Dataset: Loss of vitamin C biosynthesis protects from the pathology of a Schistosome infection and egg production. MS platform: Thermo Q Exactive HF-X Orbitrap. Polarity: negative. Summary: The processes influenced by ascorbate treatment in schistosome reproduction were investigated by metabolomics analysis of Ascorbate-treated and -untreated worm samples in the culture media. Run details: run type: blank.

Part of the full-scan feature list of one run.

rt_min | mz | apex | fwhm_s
3.36 | 132.946 | 6.4e4 | 27
3.38 | 168.999 | 6.1e5 | 17
3.38 | 148.906 | 2.9e5 | 17
3.38 | 194.940 | 2.2e5 | 7
3.38 | 116.921 | 1.6e5 | 14
3.38 | 260.880 | 9.2e4 | 18
3.38 | 145.087 | 8.7e4 | 20
3.38 | 173.963 | 8.3e4 | 47
3.38 | 104.021 | 7.5e4 | 8
3.38 | 156.067 | 7.3e4 | 23
3.38 | 310.878 | 7.3e4 | 14
3.38 | 211.134 | 7.1e4 | 15
3.38 | 244.986 | 6.9e4 | 22
3.38 | 227.068 | 5.7e4 | 7
3.38 | 138.971 | 5.5e4 | 13
3.38 | 250.037 | 5.3e4 | 10
3.38 | 354.022 | 5.2e4 | 9
3.38 | 283.175 | 4.9e4 | 14
3.40 | 130.944 | 1.1e6 | 15
3.40 | 186.056 | 2.5e5 | 16
3.40 | 116.972 | 2.5e5 | 27
3.40 | 204.971 | 2.2e5 | 10
3.40 | 198.966 | 2.0e5 | 20
3.40 | 188.939 | 1.9e5 | 18
3.40 | 209.989 | 1.9e5 | 24
3.40 | 244.906 | 1.8e5 | 20
3.40 | 214.940 | 1.7e5 | 10
3.40 | 162.960 | 1.4e5 | 17
3.40 | 183.033 | 1.4e5 | 16
3.40 | 286.917 | 1.2e5 | 18
3.40 | 137.991 | 1.2e5 | 44
3.40 | 126.936 | 1.2e5 | 10
3.40 | 301.121 | 1.1e5 | 16
3.40 | 229.021 | 1.1e5 | 17
3.40 | 238.901 | 8.8e4 | 17
3.40 | 118.969 | 8.6e4 | 13
3.40 | 270.943 | 8.2e4 | 21
3.40 | 219.007 | 7.9e4 | 15
3.40 | 161.022 | 7.2e4 | 7
3.40 | 169.999 | 7.1e4 | 15
3.40 | 78.959 | 6.6e4 | 8
3.40 | 134.895 | 6.3e4 | 12
3.40 | 127.003 | 6.1e4 | 18
3.40 | 180.989 | 6.1e4 | 21
3.40 | 74.962 | 5.6e4 | 9
3.42 | 204.913 | 3.6e5 | 22
3.42 | 152.939 | 1.2e5 | 13
3.42 | 172.929 | 1.2e5 | 23
3.42 | 180.952 | 1.0e5 | 15
3.42 | 137.996 | 9.5e4 | 27
3.42 | 292.917 | 8.8e4 | 36
3.42 | 144.975 | 8.0e4 | 10
3.42 | 119.976 | 6.4e4 | 13
3.42 | 124.004 | 5.8e4 | 12
3.42 | 180.926 | 5.8e4 | 16
3.42 | 342.883 | 5.5e4 | 21
3.42 | 220.991 | 4.6e4 | 21
3.44 | 94.998 | 1.8e5 | 14
3.44 | 121.055 | 1.3e5 | 6
3.44 | 160.949 | 8.8e4 | 14
3.44 | 182.989 | 8.8e4 | 10
3.44 | 141.049 | 6.6e4 | 6
3.46 | 92.928 | 1.9e5 | 48
3.46 | 371.060 | 1.8e5 | 9
3.46 | 178.880 | 1.5e5 | 12
3.46 | 105.960 | 7.6e4 | 10
3.46 | 174.964 | 6.9e4 | 16
3.46 | 261.135 | 6.8e4 | 8
3.46 | 326.909 | 5.7e4 | 14
3.46 | 326.852 | 5.7e4 | 6
3.46 | 180.879 | 5.7e4 | 13
3.46 | 183.103 | 4.8e4 | 12
3.48 | 126.017 | 8.2e5 | 118
3.48 | 220.887 | 1.9e5 | 23
3.48 | 179.056 | 1.3e5 | 22
3.48 | 160.869 | 1.3e5 | 13
3.48 | 162.866 | 1.2e5 | 30
3.48 | 224.013 | 1.1e5 | 22
3.48 | 158.970 | 9.1e4 | 37
3.48 | 234.981 | 7.5e4 | 29
3.48 | 158.127 | 6.9e4 | 14
3.48 | 88.049 | 6.4e4 | 35
3.48 | 139.976 | 5.4e4 | 24
3.48 | 166.051 | 4.8e4 | 10
3.50 | 119.037 | 1.1e5 | 12
3.52 | 255.225 | 6.6e4 | 26
3.52 | 238.911 | 5.6e4 | 27
3.53 | 224.166 | 4.4e5 | 36
3.53 | 167.837 | 1.8e5 | 31
3.53 | 169.834 | 1.7e5 | 26
3.53 | 122.072 | 7.9e4 | 31
3.53 | 171.832 | 6.0e4 | 8
3.53 | 280.983 | 5.8e4 | 16
3.53 | 141.014 | 5.5e4 | 9
3.53 | 222.937 | 5.1e4 | 16
3.57 | 106.041 | 8.1e5 | 12
3.57 | 134.036 | 6.5e4 | 6
3.57 | 171.831 | 5.5e4 | 9
3.59 | 73.029 | 1.1e6 | 19
3.63 | 283.255 | 6.0e4 | 19
3.65 | 194.940 | 4.7e4 | 6
3.67 | 121.055 | 1.6e5 | 5
3.67 | 94.998 | 5.2e4 | 13
3.67 | 165.041 | 5.1e4 | 7
3.67 | 417.322 | 4.7e4 | 8
3.69 | 121.005 | 1.2e5 | 12
3.71 | 106.041 | 4.0e5 | 3
3.71 | 83.025 | 2.8e5 | 5
3.79 | 133.992 | 1.1e6 | 5
3.79 | 135.945 | 4.0e5 | 7
3.79 | 169.017 | 1.1e5 | 19
3.79 | 127.897 | 9.3e4 | 22
3.79 | 124.004 | 5.7e4 | 12
3.79 | 173.831 | 4.9e4 | 7
3.81 | 121.031 | 8.9e5 | 43
3.81 | 140.986 | 1.0e5 | 8
3.85 | 134.995 | 4.7e4 | 14
3.86 | 83.025 | 2.1e5 | 8
3.86 | 92.012 | 5.3e4 | 12
3.88 | 225.428 | 4.9e4 | 9
3.90 | 241.120 | 3.1e5 | 13
3.90 | 80.965 | 1.4e5 | 14
3.92 | 85.029 | 4.1e5 | 38
3.92 | 135.945 | 2.9e5 | 22
3.92 | 178.051 | 2.7e5 | 20
3.92 | 179.056 | 1.2e5 | 12
3.92 | 135.987 | 5.6e4 | 12
3.92 | 173.831 | 5.0e4 | 6
3.94 | 136.863 | 5.1e4 | 44
3.98 | 101.062 | 1.9e5 | 16
4.00 | 106.041 | 9.2e5 | 6
4.00 | 83.025 | 3.1e5 | 7
4.00 | 91.030 | 6.2e4 | 10
4.00 | 134.036 | 6.0e4 | 13
4.02 | 165.041 | 4.9e4 | 21
4.04 | 119.037 | 1.5e5 | 9
4.04 | 151.007 | 8.5e4 | 13
4.04 | 155.046 | 5.3e4 | 29
4.04 | 326.909 | 5.0e4 | 40
4.04 | 191.056 | 4.9e4 | 19
4.06 | 98.025 | 4.2e5 | 63
4.06 | 649.783 | 1.2e5 | 16
4.06 | 124.004 | 6.9e4 | 21
4.08 | 298.943 | 2.2e5 | 21
4.08 | 213.920 | 8.1e4 | 10
4.08 | 79.957 | 7.9e4 | 50
4.08 | 171.834 | 7.0e4 | 22
4.08 | 194.989 | 6.8e4 | 34
4.08 | 132.935 | 6.8e4 | 13
4.08 | 109.004 | 5.1e4 | 20
4.08 | 101.080 | 5.0e4 | 49
4.10 | 136.991 | 9.7e4 | 22
4.10 | 87.047 | 6.6e4 | 45
4.12 | 212.075 | 2.4e5 | 130
4.12 | 128.944 | 1.3e5 | 12
4.12 | 270.943 | 6.4e4 | 22
4.14 | 173.831 | 7.3e4 | 48
4.14 | 132.923 | 5.1e4 | 16
4.14 | 342.883 | 5.1e4 | 36
4.16 | 220.887 | 1.7e5 | 43
4.16 | 231.135 | 1.2e5 | 16
4.16 | 161.045 | 1.1e5 | 49
4.16 | 114.980 | 4.7e4 | 34
4.18 | 174.829 | 2.6e5 | 19
4.18 | 302.890 | 1.2e5 | 49
4.18 | 185.112 | 4.8e4 | 41
4.19 | 186.114 | 2.6e5 | 13
4.19 | 152.035 | 1.3e5 | 13
4.19 | 290.068 | 5.1e4 | 22
4.21 | 172.832 | 1.8e5 | 51
4.21 | 286.917 | 1.4e5 | 35
4.21 | 93.046 | 6.0e4 | 24
4.21 | 111.045 | 5.1e4 | 85
4.23 | 168.836 | 9.2e5 | 55
4.23 | 174.829 | 2.8e5 | 33
4.23 | 140.985 | 1.5e5 | 24
4.23 | 176.826 | 1.1e5 | 29
4.25 | 208.065 | 1.3e6 | 15
4.25 | 112.052 | 5.5e5 | 23
4.25 | 227.140 | 6.6e4 | 21
4.27 | 172.830 | 6.8e5 | 56
4.27 | 137.036 | 4.1e5 | 28
4.27 | 326.111 | 4.8e4 | 21
4.29 | 174.827 | 1.4e5 | 36
4.29 | 97.041 | 4.8e4 | 41
4.31 | 82.954 | 2.5e5 | 12
4.31 | 84.951 | 8.9e4 | 12
4.31 | 368.919 | 7.5e4 | 36
4.33 | 110.976 | 6.2e5 | 12
4.33 | 147.030 | 5.2e4 | 31
4.33 | 283.353 | 4.8e4 | 65
4.35 | 156.030 | 5.1e4 | 110
4.35 | 139.051 | 4.8e4 | 57
4.37 | 87.009 | 1.3e6 | 8
4.37 | 119.032 | 7.7e4 | 77
4.39 | 227.104 | 2.8e5 | 12
4.39 | 255.226 | 8.7e4 | 51
4.39 | 207.089 | 6.4e4 | 16
4.39 | 148.061 | 5.6e4 | 24
4.41 | 236.919 | 8.8e4 | 41
4.43 | 129.019 | 5.1e5 | 62
4.43 | 286.974 | 7.3e4 | 28
4.45 | 220.945 | 2.4e5 | 47
4.45 | 384.893 | 8.2e4 | 34
4.45 | 196.983 | 6.9e4 | 51
4.45 | 283.257 | 6.5e4 | 16
4.47 | 103.040 | 2.9e5 | 34
4.47 | 181.009 | 2.1e5 | 52
4.47 | 124.004 | 7.1e4 | 19
4.47 | 127.051 | 6.5e4 | 24
4.49 | 151.061 | 3.9e5 | 27
4.49 | 246.981 | 1.8e5 | 49
4.49 | 302.948 | 1.1e5 | 49
4.49 | 119.060 | 8.0e4 | 9
4.49 | 318.922 | 8.0e4 | 51
4.49 | 279.039 | 8.0e4 | 14
4.49 | 200.002 | 6.8e4 | 10
4.49 | 352.105 | 6.3e4 | 48
4.50 | 232.925 | 1.6e5 | 5
4.50 | 136.863 | 9.3e4 | 15
4.50 | 314.115 | 6.8e4 | 9
4.50 | 149.024 | 4.9e4 | 15
4.52 | 243.062 | 3.9e5 | 17
4.52 | 86.994 | 1.1e5 | 8
4.54 | 170.833 | 1.1e6 | 21
4.54 | 157.027 | 5.0e4 | 49
4.54 | 199.849 | 4.9e4 | 26
4.56 | 141.048 | 1.8e5 | 8
4.56 | 225.427 | 7.9e4 | 44
4.56 | 89.013 | 6.4e4 | 12
4.58 | 122.025 | 3.0e5 | 49
4.58 | 106.041 | 2.9e5 | 6
4.58 | 83.025 | 2.6e5 | 8
4.58 | 232.975 | 2.3e5 | 5
4.58 | 187.109 | 1.9e5 | 15
4.58 | 141.019 | 1.9e5 | 5
4.58 | 141.013 | 8.4e4 | 17
4.60 | 115.040 | 8.8e5 | 29
4.60 | 206.968 | 1.2e5 | 10
4.60 | 127.001 | 9.9e4 | 22
4.62 | 169.012 | 4.0e5 | 15
4.62 | 208.119 | 2.7e5 | 20
4.62 | 190.994 | 1.3e5 | 15
4.62 | 230.929 | 9.5e4 | 13
4.62 | 290.950 | 6.2e4 | 10
4.62 | 272.997 | 6.1e4 | 19
4.62 | 246.903 | 5.7e4 | 16
4.62 | 230.986 | 5.4e4 | 33
4.64 | 268.140 | 1.5e5 | 21
4.64 | 141.013 | 9.2e4 | 53
4.64 | 197.007 | 9.0e4 | 10
4.64 | 255.225 | 8.0e4 | 9
4.64 | 184.986 | 6.8e4 | 8
4.64 | 312.932 | 5.0e4 | 16
4.66 | 135.031 | 5.0e5 | 27
4.66 | 141.048 | 1.6e5 | 5
4.66 | 157.062 | 5.7e4 | 30
4.66 | 159.030 | 5.2e4 | 47
4.66 | 384.951 | 4.7e4 | 51
4.68 | 217.119 | 3.9e5 | 13
4.68 | 288.971 | 4.8e4 | 16
4.70 | 173.093 | 6.2e4 | 16
4.70 | 90.010 | 5.7e4 | 67
4.72 | 124.004 | 6.0e4 | 24
4.72 | 328.152 | 4.9e4 | 12
4.72 | 101.042 | 4.7e4 | 34
4.74 | 228.000 | 1.3e5 | 24
4.74 | 360.990 | 5.7e4 | 34
4.74 | 227.016 | 5.2e4 | 38
4.76 | 232.976 | 5.9e5 | 5
4.76 | 132.868 | 3.6e5 | 6
4.76 | 134.865 | 2.2e5 | 8
4.76 | 232.925 | 1.9e5 | 9
4.76 | 134.866 | 1.1e5 | 10
4.76 | 118.051 | 9.8e4 | 72
4.76 | 225.088 | 8.7e4 | 10
4.76 | 173.957 | 8.4e4 | 5
4.76 | 231.978 | 8.2e4 | 8
4.76 | 136.863 | 8.1e4 | 10
4.76 | 360.932 | 6.7e4 | 35
4.76 | 236.971 | 6.4e4 | 8
4.76 | 278.987 | 5.4e4 | 42
4.76 | 202.051 | 5.2e4 | 19
4.76 | 400.925 | 5.1e4 | 43
4.76 | 92.975 | 4.6e4 | 8
4.78 | 217.003 | 1.2e6 | 20
4.78 | 158.989 | 3.1e5 | 74
4.78 | 169.098 | 2.4e5 | 21
4.78 | 143.021 | 1.1e5 | 44
4.78 | 229.997 | 6.8e4 | 24
4.78 | 165.056 | 5.7e4 | 21
4.78 | 263.013 | 5.6e4 | 21
4.79 | 115.004 | 2.5e5 | 29
4.79 | 262.955 | 1.8e5 | 57
4.79 | 71.014 | 1.3e5 | 15
4.79 | 144.002 | 1.3e5 | 30
4.79 | 278.929 | 8.4e4 | 51
4.79 | 328.985 | 7.6e4 | 36
4.81 | 258.146 | 1.6e5 | 9
4.81 | 344.958 | 1.0e5 | 34
4.81 | 133.051 | 7.6e4 | 19
4.85 | 106.041 | 3.9e5 | 6
4.87 | 89.024 | 1.2e6 | 6
4.89 | 255.225 | 9.6e4 | 15
4.89 | 126.905 | 8.0e4 | 17
4.89 | 141.924 | 4.9e4 | 20
4.91 | 249.049 | 2.4e5 | 10
4.91 | 141.012 | 8.5e4 | 7
4.91 | 101.981 | 7.6e4 | 12
4.95 | 255.226 | 1.0e5 | 30
4.95 | 283.261 | 9.3e4 | 9
4.95 | 225.431 | 5.4e4 | 15
4.97 | 142.020 | 6.2e5 | 92
4.97 | 246.075 | 4.0e5 | 13
4.97 | 140.987 | 1.9e5 | 3
4.97 | 177.040 | 9.4e4 | 16
4.97 | 265.023 | 5.4e4 | 15
4.97 | 391.021 | 5.2e4 | 38
4.97 | 241.181 | 5.0e4 | 25
4.97 | 328.078 | 4.8e4 | 12
4.99 | 262.049 | 1.3e5 | 10
4.99 | 141.014 | 1.1e5 | 16
4.99 | 123.009 | 8.0e4 | 13
4.99 | 147.963 | 6.9e4 | 15
4.99 | 204.064 | 6.4e4 | 15
4.99 | 242.025 | 6.3e4 | 24
4.99 | 306.084 | 5.0e4 | 12
5.03 | 201.848 | 9.0e4 | 7
5.03 | 146.961 | 5.0e4 | 12
5.03 | 123.989 | 4.9e4 | 10
5.05 | 106.041 | 2.2e5 | 9
5.07 | 231.944 | 1.0e5 | 7
5.07 | 244.130 | 9.5e4 | 13
5.07 | 130.992 | 8.4e4 | 14
5.07 | 206.975 | 7.5e4 | 9
5.07 | 222.952 | 7.0e4 | 9
5.07 | 243.968 | 5.8e4 | 28
5.07 | 136.048 | 5.7e4 | 20
5.07 | 338.043 | 5.2e4 | 19
5.07 | 284.878 | 4.7e4 | 9
5.09 | 209.949 | 1.1e6 | 7
5.09 | 197.852 | 7.5e5 | 12
5.09 | 162.940 | 4.2e5 | 20
5.09 | 222.874 | 2.5e5 | 7
5.09 | 224.871 | 2.2e5 | 8
5.09 | 159.965 | 1.1e5 | 9
5.09 | 255.241 | 1.1e5 | 16
5.09 | 225.927 | 1.0e5 | 7
5.09 | 204.000 | 8.0e4 | 15
5.10 | 195.855 | 6.6e5 | 12
5.10 | 143.991 | 4.0e5 | 24
5.10 | 237.008 | 3.1e5 | 24
5.10 | 141.048 | 2.2e5 | 31
5.10 | 322.069 | 1.5e5 | 19
5.10 | 148.970 | 1.5e5 | 14
5.10 | 254.016 | 1.2e5 | 13
5.10 | 141.021 | 1.1e5 | 24
5.10 | 219.978 | 8.4e4 | 15
5.10 | 273.076 | 7.6e4 | 13
5.10 | 164.035 | 5.7e4 | 10
5.10 | 156.954 | 5.7e4 | 43
5.10 | 141.030 | 5.6e4 | 7
5.10 | 164.075 | 4.9e4 | 9
5.12 | 146.934 | 7.6e4 | 9
5.12 | 183.984 | 6.0e4 | 7
5.12 | 281.904 | 5.1e4 | 17
5.12 | 167.046 | 4.7e4 | 19
5.12 | 155.108 | 4.6e4 | 27
5.14 | 218.103 | 2.2e5 | 10
5.14 | 256.022 | 6.1e4 | 14
5.14 | 228.205 | 5.9e4 | 22
5.14 | 265.930 | 5.0e4 | 20
5.16 | 130.059 | 1.7e5 | 15
5.16 | 283.029 | 1.3e5 | 16
5.16 | 176.093 | 6.2e4 | 17
5.16 | 270.216 | 5.6e4 | 14
5.16 | 171.078 | 4.8e4 | 15
5.16 | 259.120 | 4.6e4 | 10
5.18 | 153.031 | 9.9e4 | 20
5.18 | 119.947 | 8.4e4 | 12
5.18 | 141.030 | 6.1e4 | 6
5.18 | 352.105 | 6.0e4 | 9
5.18 | 217.062 | 5.4e4 | 29
5.18 | 102.028 | 5.1e4 | 23
5.20 | 259.074 | 1.6e5 | 14
5.20 | 181.009 | 1.3e5 | 14
5.20 | 246.981 | 7.7e4 | 8
5.20 | 344.958 | 7.2e4 | 9
5.20 | 88.042 | 5.1e4 | 81
5.20 | 360.990 | 4.8e4 | 9
5.22 | 83.025 | 1.8e5 | 6
5.24 | 212.090 | 9.5e5 | 10
5.24 | 255.019 | 7.7e5 | 23
5.24 | 215.065 | 3.5e5 | 7
5.24 | 173.045 | 2.7e5 | 8
5.24 | 103.040 | 2.7e5 | 22
5.24 | 223.020 | 2.4e5 | 17
5.24 | 157.994 | 2.2e5 | 18
5.24 | 228.064 | 2.2e5 | 12
5.24 | 174.992 | 2.2e5 | 48
